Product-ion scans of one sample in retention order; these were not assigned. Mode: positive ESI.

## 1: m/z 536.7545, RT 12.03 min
strong (>30%): 534.324 494.522 464.526 284.329 434.892 451.786 533.949 280.870 533.517 426.792 534.607 242.253 388.858 482.531

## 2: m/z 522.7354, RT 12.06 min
strong (>30%): 270.316 226.953 520.390 158.964 520.581 520.536
medium (5-30%): 271.230 476.554 480.511 270.055 270.284 215.168 444.122 520.720

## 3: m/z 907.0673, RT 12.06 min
strong (>30%): 226.951
medium (5-30%): 362.926 430.920 634.875 498.899 838.832 702.863 566.884 158.960 903.580 770.854 352.899 301.169 635.882

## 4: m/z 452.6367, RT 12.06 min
strong (>30%): 385.170 371.157 362.917 254.281 406.699 414.323 226.948 407.273 358.755 174.161 436.481 259.025 216.191 216.919

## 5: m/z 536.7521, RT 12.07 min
strong (>30%): 226.950 534.552 340.373 318.794 533.307 534.336 453.787 270.032 270.332 522.504 533.847 456.308 534.835 299.305

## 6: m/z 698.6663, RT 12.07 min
strong (>30%): 226.951 430.916
medium (5-30%): 566.884 362.926 158.965 268.954 498.901 634.875 567.901 695.983 353.247 218.921 563.106 311.931

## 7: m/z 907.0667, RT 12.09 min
strong (>30%): 226.950 362.925 430.914 158.962
medium (5-30%): 702.861 634.882 770.849 566.886 227.957 635.867 499.904 838.832 112.045 904.585

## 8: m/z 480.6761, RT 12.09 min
strong (>30%): 229.280 243.276 226.948 53.915 228.263 478.502 242.278 453.840 413.281 477.400 412.412 438.486 477.483 479.175

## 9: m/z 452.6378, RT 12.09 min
strong (>30%): 226.954 411.124 353.280 365.917 367.388 386.977 259.027 184.972 215.027 265.884 242.275 450.206

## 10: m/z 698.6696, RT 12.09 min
strong (>30%): 226.950 430.912
medium (5-30%): 566.889 498.899 634.878 362.926 158.962 227.952 294.934 696.487 697.086 309.275 695.456 354.051

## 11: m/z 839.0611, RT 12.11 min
strong (>30%): 226.951 430.912 566.890
medium (5-30%): 702.863 634.872 362.926 498.898 431.928 837.548 294.940 158.963 770.858 567.894 704.619

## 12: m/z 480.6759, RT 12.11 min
strong (>30%): 188.054 438.244 381.283 478.283 256.262 447.061 376.317 105.017 478.779 343.054 478.510 440.150 362.923 414.265

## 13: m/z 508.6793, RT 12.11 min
strong (>30%): 506.526 371.157 284.290 440.144 506.579 256.299 483.043 470.330 102.093 225.010 256.270 507.164 301.181 409.858

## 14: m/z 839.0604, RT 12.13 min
strong (>30%): 226.950 566.888 702.866 430.915 362.926
medium (5-30%): 158.963 498.903 634.876 770.857 567.893 431.924 227.954 703.860 363.932

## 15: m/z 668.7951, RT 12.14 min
strong (>30%): 226.950 283.263
medium (5-30%): 311.292 362.924 430.913 158.960 498.905 284.268 294.946 242.923 666.865 431.914 363.925 216.932

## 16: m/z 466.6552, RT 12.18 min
strong (>30%): 158.961 464.523 226.951 294.948 463.793
medium (5-30%): 105.957 457.855 423.973 134.098 216.918 237.052 242.290 422.965 362.947

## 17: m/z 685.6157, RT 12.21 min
strong (>30%): 226.952 158.963 683.435 685.607 411.928 76.881 430.918 566.926 682.488
medium (5-30%): 682.378 429.107 361.035 501.414 244.793

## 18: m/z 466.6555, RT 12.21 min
strong (>30%): 226.956 293.795 252.879 329.249 158.967 309.090 395.155 460.376 294.959 364.396 464.511 160.963 265.965 362.927

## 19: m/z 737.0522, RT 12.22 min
strong (>30%): 226.952 430.917
medium (5-30%): 158.962 362.928 735.498 702.878 498.904 634.882 733.836 636.268 698.987 227.956 294.946 495.566

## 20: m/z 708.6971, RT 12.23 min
strong (>30%): 495.266 551.328 663.455 552.333
medium (5-30%): 664.457 496.272 439.200 607.386 705.468 383.139 440.205 705.447 553.335 362.920

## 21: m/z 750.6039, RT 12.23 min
strong (>30%): 709.383 711.381 710.386
medium (5-30%): 712.387 685.432 226.950 686.439 693.349
weak (<5%): 695.349 694.345 709.293 270.982 747.846 693.405

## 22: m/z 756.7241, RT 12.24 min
strong (>30%): 712.388 711.379 685.436 686.440 226.952 713.385 753.425
medium (5-30%): 687.443 754.426 216.923 607.396 465.216 712.539 714.391

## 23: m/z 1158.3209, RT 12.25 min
strong (>30%): 494.564 495.569
medium (5-30%): 226.949 362.925 498.893 556.860 430.917 492.540 496.576 755.411 1106.263 1139.719 437.190 881.335

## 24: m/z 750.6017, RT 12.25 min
strong (>30%): 709.378 711.379 710.382
medium (5-30%): 712.383 685.434 686.437 713.385
weak (<5%): 693.345

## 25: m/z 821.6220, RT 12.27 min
strong (>30%): 685.432 686.432 226.950
medium (5-30%): 163.128 362.926 687.440 651.858 430.918 216.935 687.381 270.248 243.942 572.491 511.896

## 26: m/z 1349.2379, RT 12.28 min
strong (>30%): 685.431 686.435
medium (5-30%): 687.437 498.904 226.948 838.828 702.421
weak (<5%): 686.548 239.096 684.312 566.887 369.325 685.700 688.403

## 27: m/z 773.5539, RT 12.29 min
strong (>30%): 226.948 430.911 158.964 362.927 473.070
medium (5-30%): 498.897 108.077 566.885 702.861 417.012 147.115 264.129 227.951 770.852

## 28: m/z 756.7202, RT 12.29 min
strong (>30%): 712.380 685.434
medium (5-30%): 711.380 686.440 713.385 754.421 753.419 687.432 226.950
weak (<5%): 696.351 714.381 712.562 406.952 710.381

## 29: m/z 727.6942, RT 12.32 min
strong (>30%): 685.437 686.439
medium (5-30%): 687.441

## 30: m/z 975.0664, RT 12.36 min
strong (>30%): 226.951 362.927 430.914 770.843
medium (5-30%): 702.861 498.906 294.935 838.841 838.829 839.842 431.927 158.964 566.884 703.873

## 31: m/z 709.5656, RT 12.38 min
strong (>30%): 663.452 664.455 495.266 551.323
medium (5-30%): 496.268 552.326 439.206 607.389 706.427 226.950 665.462 608.393 158.963 294.936

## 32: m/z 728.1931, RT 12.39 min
strong (>30%): 685.435 686.438
medium (5-30%): 687.439
weak (<5%): 688.444

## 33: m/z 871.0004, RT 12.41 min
strong (>30%): 226.951 362.927
medium (5-30%): 498.908 430.914 832.284 566.890 830.272 158.962 702.862 831.302 868.570 294.943 634.894 227.953

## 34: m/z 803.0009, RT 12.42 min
strong (>30%): 226.952 158.962 146.117 430.913 362.925
medium (5-30%): 498.906 634.889 702.861 294.940 136.109 709.387 311.293 558.844 140.140

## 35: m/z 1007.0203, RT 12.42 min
strong (>30%): 226.950 362.921
medium (5-30%): 430.910 227.955 566.895 838.857 702.860 498.897 770.854 189.083 363.932 872.832 158.959 530.520

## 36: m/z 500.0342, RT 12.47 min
strong (>30%): 226.990
medium (5-30%): 158.988 362.990 294.988 497.663 227.987 496.650 252.916 430.984 296.995 388.905 498.402
weak (<5%): 184.918 247.179

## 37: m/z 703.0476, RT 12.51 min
strong (>30%): 430.913 226.950 362.926 498.901
medium (5-30%): 158.964 566.889 294.937 431.918 701.411 634.874 499.906
weak (<5%): 432.920 147.114 669.461

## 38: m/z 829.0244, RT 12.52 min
strong (>30%): 226.950 362.927
medium (5-30%): 430.918 566.879 760.834 624.849 488.886 216.916 242.946 434.887 487.315 694.850 147.997 441.318

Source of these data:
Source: Cyanobacteria
Acquired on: maXis
Preparation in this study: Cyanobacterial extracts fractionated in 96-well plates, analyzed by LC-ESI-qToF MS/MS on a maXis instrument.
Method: LC-ESI-qToF MS/MS, maXis
Title: Cyanobacteria
MassIVE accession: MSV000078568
